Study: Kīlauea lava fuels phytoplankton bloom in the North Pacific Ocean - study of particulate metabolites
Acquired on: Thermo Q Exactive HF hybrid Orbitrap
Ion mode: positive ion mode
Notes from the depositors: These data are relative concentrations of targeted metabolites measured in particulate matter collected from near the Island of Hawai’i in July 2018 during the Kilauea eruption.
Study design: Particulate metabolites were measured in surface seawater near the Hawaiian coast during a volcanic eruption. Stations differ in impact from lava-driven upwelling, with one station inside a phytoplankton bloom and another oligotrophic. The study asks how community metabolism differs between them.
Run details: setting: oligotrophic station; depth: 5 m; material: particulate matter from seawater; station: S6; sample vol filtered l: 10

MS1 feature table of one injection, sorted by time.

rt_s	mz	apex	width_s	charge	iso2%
627	95.0443	3.1e5	24	-	-
627	188.5633	2.3e5	2	-	-
627	156.9906	1.4e5	5	-	-
627	209.0767	1.0e5	21	-	-
627	219.1743	6.0e4	4	-	-
627	218.1568	3.6e4	3	-	-
627	300.2897	3.3e4	2	-	-
627	109.0227	5.3e5	518	-	-
627	222.6401	4.9e4	2	-	-
627	274.0895	3.6e4	17	-	-
628	249.1849	2.9e5	3	1	-
628	95.0496	1.5e5	25	-	-
628	167.5484	8.9e4	8	-	-
629	111.0205	4.5e5	9	-	-
629	196.5496	4.2e4	6	-	-
629	183.9880	3.4e4	2	-	-
629	102.0916	8.8e4	2	-	-
629	242.2841	1.4e5	4	1	-
629	124.0413	1.2e5	12	-	-
630	140.1433	3.3e4	28	-	-
630	235.1692	6.6e5	4	1	-
630	321.2424	1.6e5	3	1	-
630	126.5422	5.4e4	13	-	-
630	219.1148	3.3e4	3	-	-
630	156.9906	1.3e5	3	-	-
631	102.0916	1.1e5	2	-	-
631	222.6381	6.2e4	2	-	-
631	197.0201	5.8e4	8	-	-
632	199.9879	5.4e5	29	1	-
632	316.3209	5.7e4	3	-	-
633	95.0443	2.9e5	20	-	-
633	125.0380	1.4e5	52	-	-
633	156.9905	1.3e5	2	-	-
633	102.0916	1.1e5	2	-	-
633	102.0425	5.3e4	20	-	-
634	372.1359	3.6e4	2	-	-
634	327.0780	4.4e5	3	1	-
634	326.1965	1.1e5	3	-	-
634	156.9906	1.4e5	4	-	-
635	266.8841	5.1e4	190	-	-
635	102.0916	9.0e4	2	-	-
635	111.5221	4.3e4	8	-	-
636	111.5378	5.1e4	7	-	-
636	200.9910	3.4e4	4	-	-
637	167.5483	6.8e4	9	-	-
637	124.0413	1.2e5	7	-	-
637	102.0916	9.3e4	3	-	-
637	321.2423	1.3e5	3	1	-
637	110.5189	1.2e5	385	-	-
637	197.0201	5.8e4	14	-	-
637	299.3056	5.7e4	3	-	-
638	188.5633	1.6e5	4	-	-
638	316.3209	8.6e4	3	-	-
638	102.0257	4.7e4	19	-	-
638	111.5380	4.2e4	5	-	-
638	131.0350	4.1e4	3	-	-
638	221.1535	3.3e4	8	-	-
639	111.0205	3.9e5	3	-	-
639	239.2005	4.2e4	4	-	-
640	105.0339	8.8e4	6	-	-
641	163.0753	4.7e5	7	1	-
641	111.0205	3.9e5	6	-	-
641	279.1590	3.2e5	6	-	-
641	343.1539	2.3e5	5	1	-
641	365.1359	2.2e5	7	1	-
641	156.9906	1.4e5	6	-	-
641	388.2117	8.4e4	5	1	-
641	157.9873	3.9e4	75	-	-
641	360.1804	1.3e5	5	1	-
641	301.1408	3.5e4	5	-	-
642	113.9639	2.5e5	89	-	-
642	124.0413	1.2e5	8	-	-
642	280.1623	5.3e4	6	-	-
642	111.5221	4.0e4	9	-	-
643	277.1797	8.6e4	4	-	-
643	276.9130	1.4e5	503	-	-
643	190.0498	7.9e4	8	-	-
643	188.5633	1.6e5	11	-	-
644	156.9840	6.3e5	657	-	-
644	222.6389	5.6e4	10	-	-
644	205.0859	4.0e4	3	-	-
644	181.0476	1.7e5	162	-	-
644	319.9365	4.1e4	131	-	-
645	475.2973	8.1e4	3	1	-
645	341.2661	3.4e4	3	-	-
646	154.0049	5.8e4	266	-	-
646	125.0454	5.0e4	20	-	-
647	275.2580	6.9e4	4	-	-
647	222.6403	4.9e4	3	-	-
648	307.9106	1.1e5	309	-	-
648	197.0200	6.3e4	43	-	-
648	215.9798	2.6e5	203	1	-
648	169.0087	5.4e4	100	-	-
648	102.0916	9.5e4	5	-	-
648	111.5221	4.5e4	7	-	-
649	310.8622	3.9e4	8	-	-
649	111.0205	3.8e5	6	-	-
649	199.9879	4.6e5	2	1	-
649	209.0766	7.1e4	6	-	-
650	95.0495	1.1e5	20	-	-
650	124.0413	1.0e5	5	-	-
650	156.9905	1.4e5	2	-	-
651	111.0209	3.0e5	2	-	-
653	111.5216	3.4e4	2	-	-
653	188.5632	1.3e5	2	-	-
653	124.0412	9.5e4	3	-	-
654	102.0916	1.0e5	4	-	-
654	131.0349	3.5e4	4	-	-
655	95.0443	3.1e5	104	-	-
655	199.9878	4.8e5	4	-	-
655	228.2321	6.2e4	6	-	-
655	256.2633	4.1e4	3	-	-
655	181.0413	3.4e4	20	-	-
655	105.0450	9.3e4	97	-	-
656	232.1694	5.9e4	3	-	-
656	188.5632	1.3e5	5	-	-
656	293.9301	4.7e4	15	-	-
656	222.6388	5.6e4	13	-	-
656	102.0431	4.0e4	2	-	-
657	125.0379	1.3e5	99	-	-
657	190.0497	2.3e5	4	1	-
657	121.0285	5.4e4	3	-	-
657	111.5379	4.6e4	14	-	-
657	217.0752	3.9e4	3	-	-
657	330.1697	3.6e4	3	-	-
657	91.0547	6.3e5	3	1	-
657	335.1251	2.5e5	3	1	-
657	205.0858	1.8e5	3	1	-
657	397.0957	4.8e4	3	-	-
657	351.0990	3.3e4	3	-	-
658	111.0205	4.5e5	7	-	-
658	358.2010	2.7e5	3	1	-
658	325.8799	8.1e4	277	-	-
658	343.0963	7.1e4	3	-	-
658	156.9905	1.4e5	3	-	-
658	102.0916	9.5e4	6	-	-
658	102.0259	5.2e4	13	-	-
659	124.0412	1.1e5	7	-	-
659	438.3787	4.0e4	3	-	-
659	103.9558	2.3e5	62	-	-
659	519.2191	5.8e4	13	-	-
659	350.3263	5.1e4	4	-	-
659	394.3525	3.7e4	3	-	-
660	199.9878	4.5e5	3	1	-
660	355.2817	5.0e4	6	-	-
660	131.0349	3.9e4	4	-	-
660	124.5436	4.1e5	442	-	-
661	111.5218	4.1e4	1	-	-
661	554.2563	5.1e4	12	-	-
662	199.9878	4.2e5	1	-	-
662	188.5632	1.5e5	4	-	-
662	111.5216	3.5e4	2	-	-
662	156.9905	1.2e5	5	-	-
663	124.0412	1.1e5	6	-	-
663	111.5219	4.2e4	6	-	-
663	330.3364	1.4e5	4	1	-
663	324.8428	8.3e4	317	-	-
664	328.8368	5.9e4	269	-	-
664	109.5219	2.2e5	420	-	-
664	199.9878	4.7e5	3	-	-
664	130.5333	3.3e5	65	-	-
664	214.9861	5.8e4	166	-	-
664	199.0075	3.3e4	23	-	-
665	131.0349	4.7e4	4	-	-
665	304.6901	3.5e4	58	-	-
665	172.9563	4.5e5	87	1	-
665	188.5633	1.9e5	7	2	-
665	102.0916	8.8e4	6	-	-
665	209.0765	8.5e4	5	-	-
666	111.0205	5.0e5	13	-	-
666	180.0217	3.3e4	45	-	-
666	156.9905	1.5e5	4	-	-
666	167.5482	6.1e4	8	-	-
666	212.9858	4.0e4	7	-	-
666	129.5357	3.4e4	25	-	-
667	102.0915	8.6e4	1	-	-
668	167.5483	5.2e4	20	-	-
668	131.0349	4.2e4	4	-	-
668	291.9330	4.3e4	14	-	-
668	124.0412	1.0e5	5	-	-
668	222.6381	5.6e4	10	-	-
669	102.0916	9.6e4	2	-	-
670	95.0496	1.2e5	10	-	-
670	102.0916	9.2e4	2	-	-
671	188.5633	1.7e5	3	-	-
671	209.0766	8.1e4	7	-	-
671	262.0493	3.5e4	12	-	-
672	111.0205	4.0e5	8	-	-
672	349.2735	4.9e4	3	-	-
672	156.9905	1.3e5	5	-	-
672	111.5379	5.4e4	12	-	-
673	131.0349	4.3e4	2	-	-
673	90.0089	3.6e4	10	-	-
673	222.6385	5.5e4	8	-	-
674	123.0404	8.6e5	16	-	-
675	299.2579	6.5e4	6	-	-
676	188.5633	1.5e5	6	-	-
676	199.9879	4.4e5	6	-	-
676	124.0412	1.1e5	13	-	-
676	209.0766	7.1e4	4	-	-
677	102.0916	9.8e4	6	-	-
677	222.6393	5.5e4	11	-	-
678	111.5379	4.5e4	15	-	-
678	102.0916	9.5e4	1	-	-
679	218.1569	3.4e4	21	-	-
679	156.9905	1.3e5	9	-	-
679	452.3944	4.6e4	4	-	-
680	188.5632	1.4e5	2	-	-
680	111.5222	3.9e4	15	-	-
680	199.9878	4.5e5	2	1	-
681	111.0205	3.7e5	5	-	-
681	102.0916	1.0e5	10	-	-
681	199.9878	4.2e5	3	1	-
681	130.5217	9.6e4	195	-	-
681	413.3235	4.7e4	4	-	-
682	408.3681	9.2e4	4	1	-
682	391.3415	9.3e4	5	1	-
682	102.0256	4.4e4	12	-	-
682	188.5632	1.5e5	3	-	-
683	102.0423	5.8e4	10	-	-
683	122.5579	4.2e4	10	-	-
683	369.2974	6.8e4	5	1	-
683	364.3419	6.3e4	5	1	-
684	103.9558	2.3e5	13	-	-
684	323.8830	9.4e4	280	-	-
684	131.0350	5.1e4	9	-	-
684	124.0413	9.4e4	8	-	-
685	199.9879	4.3e5	2	-	-
685	327.3368	3.7e4	4	-	-
686	403.2324	3.7e4	3	-	-
686	156.9905	1.4e5	4	-	-
687	111.0205	4.1e5	7	-	-
687	102.0420	4.7e4	13	-	-
687	200.9906	3.3e4	8	-	-
687	218.1568	3.5e4	8	-	-
688	211.9874	6.4e4	213	-	-
688	369.1248	4.4e4	3	-	-
688	131.0349	3.5e4	5	-	-
689	188.5633	1.6e5	9	-	-
689	156.9905	1.2e5	2	-	-
689	199.9879	4.4e5	3	-	-
689	209.0765	8.2e4	5	-	-
689	189.0595	6.7e4	12	-	-
689	167.5483	6.2e4	14	-	-
689	222.6372	5.6e4	4	-	-
690	111.0205	4.0e5	4	-	-
690	309.9077	1.0e5	328	-	-
690	313.2735	7.0e4	4	-	-
690	156.9905	1.3e5	4	-	-
690	226.1456	9.7e4	3	-	-
690	415.2366	5.6e4	3	-	-
690	111.0204	3.4e5	1	-	-
690	246.6590	1.9e5	3	2	-
690	331.2841	1.4e5	3	1	-
690	214.9831	3.3e4	5	-	-
691	218.1569	3.6e4	3	-	-
691	131.0349	3.6e4	2	-	-
691	199.9879	4.0e5	2	-	-
691	304.2996	3.3e4	4	-	-
692	124.0412	1.0e5	3	-	-
692	317.9395	6.1e4	127	-	-
692	111.5219	3.9e4	1	-	-
692	466.4101	3.6e4	4	-	-
693	102.0916	1.0e5	5	-	-
693	449.3836	5.3e4	4	-	-
693	222.6390	4.9e4	4	-	-
693	95.0496	1.2e5	28	-	-
693	111.5410	2.4e5	16	-	-
695	188.5632	1.5e5	2	-	-
695	156.9905	1.3e5	2	-	-
695	209.0766	8.1e4	14	-	-
695	124.0412	8.9e4	4	-	-
695	222.6369	5.3e4	5	-	-
695	111.5379	3.4e4	3	-	-
696	209.5728	3.8e4	11	-	-
696	111.5219	3.9e4	9	-	-
696	199.9879	4.0e5	2	1	-
696	131.0348	3.3e4	5	-	-
697	111.0205	3.8e5	8	-	-
697	103.9558	2.1e5	6	-	-
697	448.2903	3.3e4	3	-	-
697	102.0257	3.9e4	10	-	-
698	324.3259	5.7e4	3	-	-
698	222.6385	5.3e4	5	-	-
698	103.0343	3.4e4	17	-	-
698	124.0412	9.2e4	5	-	-
699	199.9878	4.1e5	3	-	-
700	188.5632	1.6e5	5	-	-
700	197.0200	5.3e4	34	-	-
701	111.0205	3.8e5	2	-	-
701	98.5124	2.7e5	11	-	-
701	114.0173	3.6e4	7	-	-
701	103.9558	2.2e5	8	-	-
702	199.9879	4.0e5	6	-	-
702	111.0204	4.2e5	2	-	-
702	256.2632	2.8e5	3	1	-
702	284.2945	3.4e4	5	-	-
703	95.0495	9.2e4	6	-	-
703	188.5632	1.4e5	5	-	-
703	111.5379	4.6e4	6	-	-
704	172.9562	4.1e5	32	-	-
704	156.9905	1.2e5	9	-	-
704	124.0413	9.3e4	4	-	-
705	108.0231	5.9e4	4	-	-
705	340.8152	4.3e4	88	-	-
705	111.5221	3.6e4	6	-	-
705	111.0205	3.5e5	3	-	-
706	251.0466	6.7e4	3	-	-
706	507.4256	5.4e4	4	1	-
707	441.2418	1.8e5	7	1	13
707	524.4520	4.3e4	4	-	-
707	476.2790	3.2e5	6	1	10
707	209.0765	6.9e4	4	-	-
707	481.2344	6.4e4	6	-	-
707	459.2523	5.2e4	5	-	-
708	200.0075	6.9e5	483	-	-
708	504.3103	5.9e4	6	-	-
709	199.9879	3.8e5	2	-	-
709	209.0765	7.2e4	2	-	-
710	124.0413	9.1e4	5	-	-
711	106.0291	4.7e4	30	-	-
711	199.9879	6.8e5	8	-	-
711	111.0205	5.2e5	12	-	-
711	156.9905	1.4e5	4	-	-
711	124.0412	8.7e4	10	-	-
711	146.5186	6.1e4	2	-	-
711	111.5222	5.5e4	3	-	-
711	115.0589	3.8e4	7	-	-
712	222.6378	5.2e4	11	-	-
712	122.5580	4.6e4	22	-	-
712	358.3678	7.9e4	3	1	-
712	394.8272	4.5e4	14	-	-
713	188.5633	1.5e5	14	-	-
714	111.5379	3.9e4	9	-	-
714	448.3629	5.1e4	4	-	-
714	420.3316	6.8e5	3	1	-
714	95.0495	9.8e4	38	-	-
715	171.1378	3.4e5	3	1	-
715	403.3051	2.6e5	3	1	-
715	409.3133	4.5e4	3	-	-
715	111.5220	3.8e4	4	-	-
715	144.9963	3.4e4	54	-	-
715	102.0916	1.1e5	22	-	-
715	340.3208	7.2e4	4	1	-
716	156.9904	1.1e5	2	-	-
716	282.2789	2.8e5	3	1	-
716	102.0425	4.0e4	20	-	-
717	209.0765	7.2e4	8	-	-
717	102.0916	9.4e4	1	-	-
719	565.4670	4.3e4	4	-	-
719	111.5219	3.8e4	5	-	-
719	404.3003	3.4e4	5	-	-
719	131.0349	3.3e4	3	-	-
719	156.9905	1.2e5	2	-	-
719	111.5379	3.6e4	3	-	-
719	582.4935	3.4e4	4	-	-
720	111.0205	3.4e5	3	-	-
720	336.8685	3.7e4	103	-	-
720	102.0916	9.8e4	9	-	-
721	111.0208	3.1e5	2	-	-
721	156.9905	1.0e5	3	-	-
721	188.5632	1.1e5	4	-	-
722	111.0204	3.4e5	1	-	-
723	124.0412	8.7e4	6	-	-
724	131.0350	4.0e4	4	-	-
724	334.8714	3.8e4	74	-	-
724	111.5379	3.5e4	4	-	-
726	111.0205	3.4e5	6	-	-
727	359.3153	2.4e5	3	1	-
727	240.1612	1.3e5	3	2	-
727	341.3048	1.1e5	3	1	-
727	443.2679	6.5e4	3	-	-
727	111.0204	3.5e5	1	-	-
727	260.6746	2.2e5	3	2	-
727	486.2423	3.3e4	3	-	-
728	197.0199	4.9e4	6	-	-
728	222.6375	4.8e4	8	-	-
728	376.3419	3.6e4	3	-	-
728	188.5632	1.2e5	6	-	-
729	197.0200	4.8e4	11	-	-
729	143.0604	3.0e5	355	-	-
729	111.0205	3.6e5	8	-	-
729	105.0450	1.1e5	45	-	-
730	91.0295	1.3e5	183	-	-
730	111.5378	3.2e4	3	-	-
730	143.5620	5.0e4	12	-	-
731	102.0916	9.0e4	6	-	-
731	209.0766	6.5e4	15	-	-
731	131.0350	4.2e4	3	-	-
731	199.9879	3.4e5	6	1	-
732	98.5124	2.6e5	108	-	-
732	111.5378	3.7e4	4	-	-
733	428.3368	5.2e4	3	-	-
733	102.0258	4.2e4	9	-	-
733	105.0450	9.3e4	3	-	-
733	102.0424	4.1e4	12	-	-
734	103.9558	2.2e5	27	-	-
734	102.0917	1.0e5	8	-	-
735	222.6379	4.0e4	2	-	-
736	342.8121	5.3e4	127	-	-
